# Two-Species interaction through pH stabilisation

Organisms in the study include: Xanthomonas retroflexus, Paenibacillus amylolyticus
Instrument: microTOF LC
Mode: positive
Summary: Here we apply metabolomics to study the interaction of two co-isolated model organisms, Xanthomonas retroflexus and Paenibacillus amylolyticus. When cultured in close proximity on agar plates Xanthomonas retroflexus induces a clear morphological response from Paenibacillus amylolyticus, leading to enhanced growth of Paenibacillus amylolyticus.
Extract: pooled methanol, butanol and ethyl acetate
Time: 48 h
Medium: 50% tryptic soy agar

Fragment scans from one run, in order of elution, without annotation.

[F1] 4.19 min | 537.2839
#Product m/z	int
263.141	100.0
226.158	47.2
217.135	36.2
129.105	29.0
245.131	24.5
389.197	20.0
169.134	18.5
240.139	18.2
197.130	15.7
326.174	13.8
264.144	13.6
120.083	13.0
371.192	11.8
195.115	10.6
136.078	10.2
215.122	10.2
181.107	9.8
213.127	9.5
258.148	9.3
166.087	8.8
254.154	8.7
376.173	8.1
372.172	8.0
502.261	7.3
313.191	7.2
355.202	7.0
218.140	6.8
233.122	6.6
360.188	6.5
241.127	6.3
274.155	5.9
373.216	5.5
230.147	5.4
309.191	5.4
209.097	5.4
261.108	5.3

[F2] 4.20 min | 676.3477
#Product m/z	int
263.142	100.0
226.157	33.6
376.173	19.1
217.137	15.5
264.144	14.4
326.175	11.0
389.223	10.7
209.094	10.4
120.083	10.3
245.130	9.1
197.132	8.4
229.107	7.6
169.135	6.9
166.091	6.7
129.105	6.5
181.101	6.3
201.106	5.5
377.173	5.2
371.209	4.7
431.220	4.6
360.191	4.6
104.053	4.4
373.224	3.9
489.236	3.8
320.163	3.8
633.339	3.7
536.292	3.5
233.130	3.3
358.155	3.3
261.127	3.3
298.173	3.3
361.220	3.3
390.220	3.1
585.346	3.1
227.155	3.0
199.112	3.0

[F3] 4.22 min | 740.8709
#Product m/z	int
263.142	100.0
226.157	34.9
217.136	25.4
233.099	20.0
264.144	17.2
245.131	14.1
185.096	8.7
120.083	7.5
209.094	7.5
326.178	7.4
389.219	7.4
167.085	7.1
166.090	6.5
714.384	6.4
588.302	6.1
261.099	5.9
360.189	5.8
197.130	5.8
218.141	4.8
229.157	4.6
633.337	4.5
374.171	4.4
227.158	4.1
361.223	3.9
715.381	3.7
489.243	3.6
169.135	3.0
351.202	3.0
365.704	2.9
183.152	2.9
371.211	2.9
484.296	2.8
181.105	2.8
340.136	2.7
512.282	2.7
585.345	2.6

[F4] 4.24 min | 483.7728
#Product m/z	int
263.141	100.0
296.199	75.7
197.133	71.2
169.136	64.6
360.194	39.6
395.267	30.6
409.210	30.4
310.144	29.4
381.215	29.4
264.143	21.3
292.132	20.5
393.253	18.3
140.074	16.2
198.134	12.9
294.184	12.3
297.202	11.0
361.197	10.1
268.205	9.1
367.273	8.8
184.144	8.3
266.116	7.8
396.269	7.6
185.097	7.1
120.083	6.9
171.153	6.8
195.111	6.7
410.213	6.5
170.140	5.9
365.251	5.1
480.279	4.9
293.136	4.3
311.144	4.2
282.150	4.1
382.219	3.9
363.206	3.8
199.144	3.7

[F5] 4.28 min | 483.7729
#Product m/z	int
263.140	100.0
296.200	76.3
197.132	70.1
169.135	45.6
360.194	40.9
381.215	35.1
395.265	34.5
310.141	32.1
409.211	25.8
292.131	21.8
393.251	20.4
264.144	14.5
297.202	13.5
396.268	11.2
361.194	9.8
294.184	9.1
268.206	8.4
170.138	7.7
185.095	7.6
140.073	7.3
367.275	6.9
365.251	6.5
464.321	6.5
184.143	6.3
410.213	6.3
213.091	6.2
382.217	5.9
167.092	4.8
266.115	4.6
337.192	4.5
198.132	4.4
311.144	4.4
171.156	4.3
120.084	4.2
394.257	3.8
363.207	3.5

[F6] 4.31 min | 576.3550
#Product m/z	int
390.732	100.0
404.729	99.6
342.204	66.8
405.228	54.7
391.234	49.3
231.173	36.1
342.707	35.3
331.195	33.0
155.086	32.7
356.201	29.1
211.147	26.9
183.153	24.8
410.250	23.6
254.153	23.4
127.091	18.2
313.698	17.3
405.733	16.4
240.162	16.3
331.701	15.3
447.269	15.2
327.691	14.8
467.271	14.3
169.135	13.3
391.735	12.7
317.199	11.7
314.200	8.7
390.229	8.1
356.704	7.8
279.173	7.7
232.174	7.6
461.274	7.5
411.260	7.4
382.253	7.3
393.222	7.2
283.172	7.2
413.229	7.2

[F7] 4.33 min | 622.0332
#Product m/z	int
622.031	100.0
540.006	14.7
477.989	6.5
558.018	5.0
455.992	4.7
393.970	4.5
475.990	3.5
415.974	3.2
413.978	3.1
331.954	2.6
351.966	1.9
289.944	1.7
541.009	1.7
290.936	1.6
287.951	1.3
267.946	1.3
269.938	1.3
311.951	1.2
373.971	1.2
411.981	1.1
212.920	1.1
204.976	1.1
183.147	1.1
457.983	1.0
309.953	1.0
245.939	1.0
169.135	1.0
352.953	0.9
291.939	0.9
409.214	0.9
559.022	0.9
353.960	0.9
254.923	0.8
391.981	0.8

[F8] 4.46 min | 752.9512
#Product m/z	int
360.193	100.0
263.141	60.8
361.196	24.9
264.144	7.9
211.146	4.9
308.198	4.7
638.348	4.0
751.433	3.7
409.243	3.0
362.201	2.8
197.131	2.7
537.302	2.6
195.114	2.5
126.057	2.5
183.152	2.4
296.199	2.1
415.742	2.1
650.384	2.1

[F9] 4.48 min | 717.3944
#Product m/z	int
245.117	100.0
409.207	80.6
381.214	47.6
508.272	34.9
583.323	34.8
455.266	28.2
310.141	27.4
169.137	25.6
410.208	20.6
342.184	18.8
217.136	15.6
197.130	15.3
584.325	15.1
509.280	14.6
189.090	13.8
480.279	13.7
427.270	13.4
296.199	11.8
292.130	11.4
456.272	10.9
472.291	10.8
382.214	9.9
268.203	8.7
246.125	8.1
555.323	7.3
120.084	7.0
486.268	6.8
343.186	6.3
355.159	6.1
358.215	6.0
209.094	5.9
453.213	5.1
682.388	4.5
148.061	4.4
170.139	4.3
556.335	4.1

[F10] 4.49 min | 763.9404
#Product m/z	int
360.193	100.0
263.141	46.1
361.198	20.1
707.393	16.5
211.148	13.6
707.895	11.7
183.153	9.9
308.199	7.4
382.175	6.6
264.145	6.5
708.398	5.7
362.200	5.0
527.802	4.3
126.059	3.8
195.117	3.7
537.302	2.5
312.193	2.4
409.241	2.2
421.279	2.2
184.151	2.2
638.354	2.1
659.377	2.1
212.149	2.1
708.901	2.0

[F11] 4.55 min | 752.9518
#Product m/z	int
360.193	100.0
263.141	57.7
361.197	22.3
264.145	8.9
211.147	5.2
308.200	5.1
638.352	4.6
537.301	3.5
751.437	3.5
197.130	3.2
409.244	3.2
183.152	2.9
362.198	2.7
195.115	2.3
296.200	2.3

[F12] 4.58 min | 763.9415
#Product m/z	int
360.193	100.0
263.142	38.3
361.196	18.4
211.146	16.8
707.897	16.4
707.393	16.3
183.150	11.4
382.176	7.6
195.115	5.6
708.408	4.9
264.143	4.8
308.202	4.4
362.199	3.7
126.061	3.5
520.821	3.5
184.152	3.1
708.894	2.7
537.304	2.6
229.161	2.5
527.798	2.5

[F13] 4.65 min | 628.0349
#Product m/z	int
292.132	100.0
136.078	76.3
181.099	60.3
231.174	37.9
421.172	35.1
197.130	31.4
169.136	30.6
275.108	20.4
258.106	19.0
183.151	18.9
293.135	17.1
211.148	11.0
511.309	10.9
510.802	10.0
264.137	9.2
404.145	9.2
360.193	9.1
137.083	9.0
155.083	8.7
410.251	8.5
518.226	8.1
118.086	8.0
241.086	7.9
367.233	7.7
280.168	7.6
209.096	7.5
467.269	7.2
230.117	7.0
308.157	6.9
422.172	6.9
617.290	6.7
202.088	6.6
326.168	6.5
338.137	6.5
147.046	6.1
336.204	6.0

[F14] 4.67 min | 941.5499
#Product m/z	int
292.131	100.0
421.172	64.0
136.078	40.6
181.100	28.5
441.307	25.1
211.146	20.7
197.131	18.2
231.173	18.1
293.130	15.0
275.105	14.4
422.174	13.8
169.135	13.1
258.109	12.1
310.216	11.6
404.146	11.4
324.229	11.0
730.378	9.8
615.877	9.5
264.136	9.4
617.296	8.7
731.434	7.7
730.957	7.5
616.370	7.5
183.153	7.3
326.171	7.0
442.313	6.1
672.411	5.8
672.913	5.6
367.234	5.5
559.331	5.1
437.206	5.1
439.260	4.9
518.226	4.8
489.234	4.8
510.800	4.3
589.298	4.3

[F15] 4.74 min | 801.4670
#Product m/z	int
437.201	100.0
338.139	81.3
169.136	79.4
409.208	70.1
342.239	57.7
211.147	42.2
183.151	35.5
197.131	26.8
461.269	23.2
438.205	22.4
410.211	19.4
367.230	18.4
550.287	16.1
339.140	15.8
245.184	14.1
343.240	13.4
559.329	10.4
170.141	10.0
155.083	9.0
310.210	9.0
551.291	8.6
241.084	7.7
336.199	7.6
496.805	7.2
607.310	7.2
391.203	6.9
376.221	6.8
404.730	6.8
711.389	6.8
498.309	6.6
510.801	6.6
683.400	6.5
212.150	6.4
461.777	6.2
217.137	5.9
511.301	5.9

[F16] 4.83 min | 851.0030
#Product m/z	int
437.204	100.0
409.209	53.0
338.137	47.2
231.173	43.7
441.308	31.5
169.136	31.4
211.147	28.2
550.287	24.4
438.207	23.2
183.152	16.9
324.230	13.8
410.216	11.8
197.132	10.6
461.270	10.2
607.309	9.6
615.872	9.2
510.804	8.7
711.392	7.9
551.289	7.7
616.852	7.2
630.842	6.9
339.138	6.8
310.213	6.8
683.398	6.7
517.810	6.6
442.310	6.4
616.374	6.2
631.345	5.9
367.235	5.8
559.331	5.8
496.806	5.5
522.291	5.4
617.347	5.3
232.177	5.0
461.771	4.6
679.869	4.3

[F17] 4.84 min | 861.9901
#Product m/z	int
861.989	100.0
437.202	53.7
231.174	40.2
338.137	38.1
409.208	36.6
169.136	35.1
211.147	20.0
441.306	18.4
183.152	17.6
550.287	15.6
197.131	12.5
324.229	11.7
438.207	11.1
500.287	10.1
741.942	10.1
740.890	9.1
812.952	8.9
649.816	8.5
742.440	8.4
410.216	8.3
652.374	8.3
755.888	8.3
741.390	8.3
812.460	8.1
755.388	7.8
754.891	7.5
651.867	7.1
650.316	7.0
339.138	6.9
595.325	6.9
607.311	6.6
461.268	6.4
551.286	5.6
628.332	5.0
732.909	4.9
499.280	4.6

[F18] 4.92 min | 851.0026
#Product m/z	int
437.202	100.0
409.209	72.4
231.172	59.7
338.137	50.7
441.307	34.1
169.137	33.8
211.148	31.0
550.286	28.2
438.206	20.7
410.210	20.0
183.152	18.6
197.132	18.6
324.232	15.3
607.311	10.5
510.801	10.1
461.273	9.7
517.813	9.7
615.876	8.8
310.217	8.6
551.284	8.6
616.368	8.4
442.319	7.9
522.287	7.6
616.843	7.5
404.727	7.4
508.785	7.4
559.333	7.4
339.140	7.0
367.239	6.9
504.310	6.9
433.254	6.6
232.175	6.4
617.346	6.1
325.236	5.9
518.314	5.2
461.767	5.1

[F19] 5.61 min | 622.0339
#Product m/z	int
622.029	100.0
540.003	15.3
558.018	5.3
477.989	5.3
475.994	4.1
393.973	3.9
455.988	2.8
331.955	2.8
351.964	2.7
415.978	2.3
541.007	2.2
289.946	2.2
274.935	1.7
413.977	1.7
333.950	1.7
269.939	1.4
391.970	1.4
247.932	1.3
411.982	1.3
290.929	1.2
373.961	1.2
288.935	1.1
309.958	1.0
395.979	1.0
457.985	1.0
311.952	1.0
267.945	0.9
329.961	0.9
291.943	0.9
349.969	0.9
478.978	0.9

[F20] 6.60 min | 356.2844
#Product m/z	int
310.277	100.0
142.088	29.2
311.278	20.9
96.082	12.5

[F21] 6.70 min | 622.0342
#Product m/z	int
622.030	100.0
540.006	12.8
477.991	5.3
393.972	4.8
558.017	4.5
475.991	3.3
455.991	3.1
331.955	2.7
415.971	2.7
541.011	2.0
289.945	1.5
311.953	1.5
269.937	1.5
287.944	1.5
274.935	1.4
291.945	1.3
457.988	1.3
413.976	1.3
206.968	1.2
349.965	1.2
245.941	1.2
125.994	1.1
329.964	1.1
391.972	1.0
353.957	0.9
351.961	0.9
478.985	0.8
336.951	0.8
352.949	0.8
290.929	0.8
246.923	0.8
204.978	0.7
332.942	0.7

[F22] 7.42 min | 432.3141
#Product m/z	int
386.305	100.0
218.119	54.0
387.310	35.4
172.115	24.2
200.109	22.1
219.122	8.5
432.311	7.8
246.113	5.9
264.124	3.4
388.311	3.4
98.060	3.0
201.114	2.6
173.118	2.4
120.082	2.1
117.072	2.1

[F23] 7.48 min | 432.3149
#Product m/z	int
386.306	100.0
218.120	48.9
387.310	26.6
172.115	16.7
200.110	14.8
246.114	9.2
432.310	7.8
219.123	7.4
388.310	3.1
264.127	2.1

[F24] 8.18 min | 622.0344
#Product m/z	int
622.029	100.0
540.005	14.0
477.989	5.2
619.436	5.0
393.974	3.4
558.017	3.2
620.432	3.2
475.992	3.1
455.986	2.7
415.978	2.4
351.964	2.3
413.977	2.1
331.957	2.0
541.013	2.0
269.942	1.8
349.965	1.7
290.933	1.5
274.936	1.4
457.980	1.4
212.920	1.3
311.951	1.3
291.943	1.2
329.960	1.1
289.951	1.0
478.986	1.0
559.011	1.0

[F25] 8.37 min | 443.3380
#Product m/z	int
443.333	100.0
340.321	19.6
283.267	17.3
341.325	5.8
284.265	4.8
300.292	4.2

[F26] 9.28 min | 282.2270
#Product m/z	int
134.098	100.0
211.137	20.5
210.131	16.9
135.104	8.4
106.067	4.0
170.096	2.6

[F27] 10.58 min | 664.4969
#Product m/z	int
523.471	100.0
524.472	42.2
268.265	16.5
521.451	16.0
299.259	8.2
225.225	7.1
95.086	7.0
522.461	6.8
525.480	6.3
123.120	5.3
219.213	5.2
509.456	4.5

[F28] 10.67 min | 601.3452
#Product m/z	int
601.343	100.0
599.324	9.8

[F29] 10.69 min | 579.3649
#Product m/z	int
449.223	100.0
505.286	81.8
506.288	31.0
393.161	28.0
450.226	25.3
465.217	8.6
315.114	7.3
337.098	7.2
394.165	6.5
371.178	5.3
507.292	4.5
409.156	4.0
521.281	4.0

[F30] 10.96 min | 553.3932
#Product m/z	int
553.386	100.0
551.373	4.9
369.208	3.0
550.622	2.9

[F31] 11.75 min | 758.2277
#Product m/z	int
355.070	100.0
299.063	94.5
281.054	57.6
359.028	45.8
239.098	37.1
341.020	32.6
300.064	31.4
415.035	30.8
285.014	28.0
225.047	27.2
149.048	26.1
167.057	22.3
221.087	21.1
223.067	20.8
429.085	19.8
360.029	18.8
147.069	16.1
356.071	15.6
416.034	14.8
282.052	14.5
301.064	12.7
361.031	12.3
344.976	11.6
207.035	11.2
267.002	10.0
283.050	8.2
342.018	7.9
417.032	7.3
503.109	7.1
430.093	6.3
371.107	5.8
286.017	5.7
226.045	5.7
326.969	5.5

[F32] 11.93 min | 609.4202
#Product m/z	int
609.415	100.0
441.226	2.8
369.210	2.6

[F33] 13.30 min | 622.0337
#Product m/z	int
622.030	100.0
540.004	18.6
477.992	5.8
475.991	5.6
393.971	4.6
558.017	4.4
331.953	3.6
415.969	3.0
455.992	3.0
269.940	2.6
351.960	2.4
413.978	2.0
289.945	2.0
541.013	1.8
290.928	1.8
267.945	1.7
395.965	1.6
457.982	1.5
373.973	1.4
287.946	1.4
291.941	1.3
247.935	1.2
329.960	1.2
125.995	1.0
309.951	1.0
311.951	1.0
371.966	1.0
245.943	1.0
416.961	0.9
274.938	0.9
292.921	0.9
411.984	0.9
352.949	0.8
212.917	0.8
353.958	0.8
